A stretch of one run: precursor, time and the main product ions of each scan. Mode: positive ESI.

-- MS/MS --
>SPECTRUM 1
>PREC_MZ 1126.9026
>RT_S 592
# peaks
166.098 5
428.356 2
488.408 2
491.370 4
503.375 2
505.387 3
573.403 3
577.517 27
589.481 11
605.469 1
615.491 19
629.468 2
631.493 6
747.610 13
753.545 2
853.729 4
871.727 17
887.726 1
979.753 2
1035.809 3
1109.894 3
1126.905 100

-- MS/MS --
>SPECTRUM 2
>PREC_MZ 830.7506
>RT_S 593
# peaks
261.220 8
311.256 6
337.271 6
531.433 17
533.452 68
535.468 100
545.452 24
547.471 13
549.485 5
557.451 15
559.467 65
561.482 23
563.494 4
571.466 55
573.483 72
575.503 6
585.481 21
587.495 11
599.497 15
601.514 10
795.682 11
813.691 44

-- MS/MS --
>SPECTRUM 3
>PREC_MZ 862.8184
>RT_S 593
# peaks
88.113 93
547.470 6
549.485 33
551.511 6
563.465 5
565.481 5
575.499 94
577.512 29
589.477 9
603.530 100
829.682 3
844.716 23
845.712 17

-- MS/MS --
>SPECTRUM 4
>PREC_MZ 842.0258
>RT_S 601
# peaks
149.096 19
184.072 53
199.112 44
552.492 91
823.666 44
823.693 100
824.788 44
824.808 22
826.674 89

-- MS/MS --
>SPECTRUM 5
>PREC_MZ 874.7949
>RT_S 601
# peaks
263.235 7
571.468 14
572.467 6
573.481 41
574.481 49
575.489 96
576.495 100
577.501 68
578.511 19
579.513 12
597.480 8
598.494 4
599.495 32
600.498 29
601.502 49
602.512 60
603.513 44
604.524 7
787.588 8
839.716 5
856.720 8
857.732 78

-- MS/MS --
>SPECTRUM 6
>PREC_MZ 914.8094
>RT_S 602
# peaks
88.114 15
601.513 5
603.530 100
615.491 6
897.746 19

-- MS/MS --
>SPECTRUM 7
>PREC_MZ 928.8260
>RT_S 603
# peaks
88.113 2
102.129 43
603.528 3
911.722 4
928.821 100

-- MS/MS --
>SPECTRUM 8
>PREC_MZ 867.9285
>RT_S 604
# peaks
88.113 100
89.117 28
116.147 25
184.074 28
463.405 16
521.554 4
551.493 13
552.490 13
552.514 13
570.581 9
577.532 15
578.504 29
579.518 50
580.524 47
580.546 26
594.507 9
607.549 14
780.521 5
780.568 61
849.767 16
850.736 27
850.775 16

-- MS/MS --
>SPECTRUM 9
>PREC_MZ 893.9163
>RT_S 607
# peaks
88.113 100
89.116 28
116.144 21
575.494 9
576.377 13
577.511 21
578.512 29
579.522 15
580.504 12
591.479 13
605.536 12
606.550 10
620.524 9
806.558 26
828.649 18
846.637 9
846.671 16
858.672 10
858.716 27
875.695 34
876.715 23
876.765 14

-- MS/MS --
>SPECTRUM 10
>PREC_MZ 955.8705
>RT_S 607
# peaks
88.114 11
102.128 100
103.131 12

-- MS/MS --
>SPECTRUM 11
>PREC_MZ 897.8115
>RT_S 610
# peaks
287.236 8
337.271 8
549.482 10
550.486 13
574.488 8
575.499 64
576.503 100
578.517 8
597.484 31
598.487 55
599.499 37
600.502 62
601.514 29
602.517 57
603.530 9
604.532 15
623.497 18
624.501 37
625.514 10
626.517 21
862.727 10
880.739 89

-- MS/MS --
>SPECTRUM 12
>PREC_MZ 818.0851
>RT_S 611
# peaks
184.073 8
252.273 15
516.527 4
518.526 100
520.534 7
520.569 11
800.749 10
800.782 36

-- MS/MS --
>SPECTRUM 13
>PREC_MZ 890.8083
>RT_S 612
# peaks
88.114 25
575.502 5
577.516 29
579.532 14
589.493 1
591.488 1
603.529 8
605.553 1
617.504 3
873.746 8
890.804 100

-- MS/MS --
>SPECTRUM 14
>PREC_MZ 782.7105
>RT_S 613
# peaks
184.074 47
481.420 9
481.443 2
495.442 13
509.452 56
523.440 2
523.468 41
537.483 62
551.486 5
551.515 3
565.517 19
782.715 100

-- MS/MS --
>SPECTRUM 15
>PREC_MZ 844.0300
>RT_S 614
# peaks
509.458 17
535.448 6
535.475 28
537.476 42
544.534 23
544.551 54
546.553 17
549.486 100
563.501 43
574.489 23
826.797 11

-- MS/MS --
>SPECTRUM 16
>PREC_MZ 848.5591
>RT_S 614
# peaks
264.243 4
313.274 4
547.468 25
548.470 49
549.480 67
550.486 100
551.488 48
552.504 13
553.506 6
573.481 34
574.486 95
575.495 74
576.501 80
577.506 43
578.516 11
579.521 6
601.512 13
602.517 33
603.519 17
604.535 4
830.730 13
831.730 14

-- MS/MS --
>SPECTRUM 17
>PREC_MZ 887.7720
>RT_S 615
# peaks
59.063 4
239.237 2
245.226 2
263.233 3
313.272 3
337.264 3
339.285 3
525.461 2
573.482 18
575.495 21
577.069 3
577.510 15
587.498 3
589.516 2
591.520 3
599.495 22
601.511 18
603.510 4
786.609 2
855.737 7
870.742 4
887.768 100

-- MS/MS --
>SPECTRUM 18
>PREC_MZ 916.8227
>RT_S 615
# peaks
88.113 25
601.521 1
603.530 6
605.546 28
615.489 1
617.509 1
899.764 5
916.820 100

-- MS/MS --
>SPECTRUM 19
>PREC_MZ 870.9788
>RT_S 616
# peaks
233.189 36
265.246 6
285.223 14
313.273 19
523.462 12
523.486 8
549.486 40
551.496 94
571.466 45
573.484 49
575.495 51
577.512 10
590.581 7
597.485 81
599.500 28
599.533 9
601.507 6
603.533 100
625.504 6
783.568 6
853.718 65
853.755 17

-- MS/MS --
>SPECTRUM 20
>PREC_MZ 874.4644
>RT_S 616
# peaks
263.237 3
573.484 16
574.488 34
575.499 54
576.503 100
577.509 26
578.519 23
579.521 4
599.499 30
600.503 73
601.510 21
602.518 22
603.523 5
838.727 5
856.741 33
857.744 11

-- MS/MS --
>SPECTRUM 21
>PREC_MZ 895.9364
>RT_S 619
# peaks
88.113 51
89.118 12
116.145 6
184.077 15
250.258 14
549.495 7
576.508 11
579.536 9
596.556 14
597.466 18
598.584 44
621.488 19
625.518 7
808.572 40
808.600 6
848.670 6
877.722 100
877.764 6
877.811 6
878.704 14
878.834 9
892.797 13

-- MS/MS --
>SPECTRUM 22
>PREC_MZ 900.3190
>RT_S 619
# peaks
261.221 3
339.288 4
340.291 3
575.498 8
576.502 14
598.486 4
599.499 50
600.502 100
601.514 49
602.517 98
603.529 22
604.533 43
625.511 7
626.517 16
628.532 4
864.742 8
882.754 57

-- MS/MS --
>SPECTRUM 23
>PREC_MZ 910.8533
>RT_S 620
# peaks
203.180 6
269.225 6
287.235 8
299.235 5
327.288 7
337.273 5
339.289 7
563.499 16
565.513 7
577.514 45
589.514 100
591.528 41
601.513 5
611.495 43
613.513 22
623.499 31
625.512 13
637.512 25
651.529 6
875.742 5
892.840 17
893.749 52

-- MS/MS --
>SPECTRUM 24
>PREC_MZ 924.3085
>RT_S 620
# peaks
311.236 6
312.238 3
576.499 4
577.514 59
578.518 100
601.514 4
602.516 3
623.498 12
624.502 26
625.513 4
627.530 3
649.512 13
650.516 31
906.753 21
907.764 3

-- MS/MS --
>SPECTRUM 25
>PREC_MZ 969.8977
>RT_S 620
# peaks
88.114 100
89.116 13

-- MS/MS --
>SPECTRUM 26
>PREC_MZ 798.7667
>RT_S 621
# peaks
391.282 9
496.444 5
497.443 5
523.465 38
524.469 87
525.472 100
551.496 17
552.499 37
553.504 53
581.528 6

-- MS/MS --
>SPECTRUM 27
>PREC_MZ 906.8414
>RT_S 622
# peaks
102.128 46
650.499 2
906.832 100

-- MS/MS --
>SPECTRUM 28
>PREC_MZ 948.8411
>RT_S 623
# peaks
293.224 3
311.235 6
339.287 4
601.513 4
603.529 100
625.512 3
627.528 13
647.497 13
649.513 30
651.527 11
931.766 21

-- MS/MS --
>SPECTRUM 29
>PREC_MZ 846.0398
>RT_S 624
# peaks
184.076 5
265.278 13
369.343 28
369.357 29
546.545 28
547.465 19
548.496 19
548.560 14
550.472 5
758.561 100
827.683 17
828.847 23

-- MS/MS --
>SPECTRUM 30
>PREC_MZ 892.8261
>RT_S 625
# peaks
59.062 2
60.066 2
88.113 32
549.494 3
575.381 3
575.490 6
577.513 10
579.531 3
582.263 3
593.406 4
593.543 3
603.518 4
604.538 3
605.538 2
605.563 3
619.515 3
827.657 2
845.641 6
845.672 2
857.697 7
875.698 2
892.822 100

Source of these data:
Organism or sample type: Homo sapiens
Time: visit 1
Clinical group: metabolic syndrome
Material: plasma
Data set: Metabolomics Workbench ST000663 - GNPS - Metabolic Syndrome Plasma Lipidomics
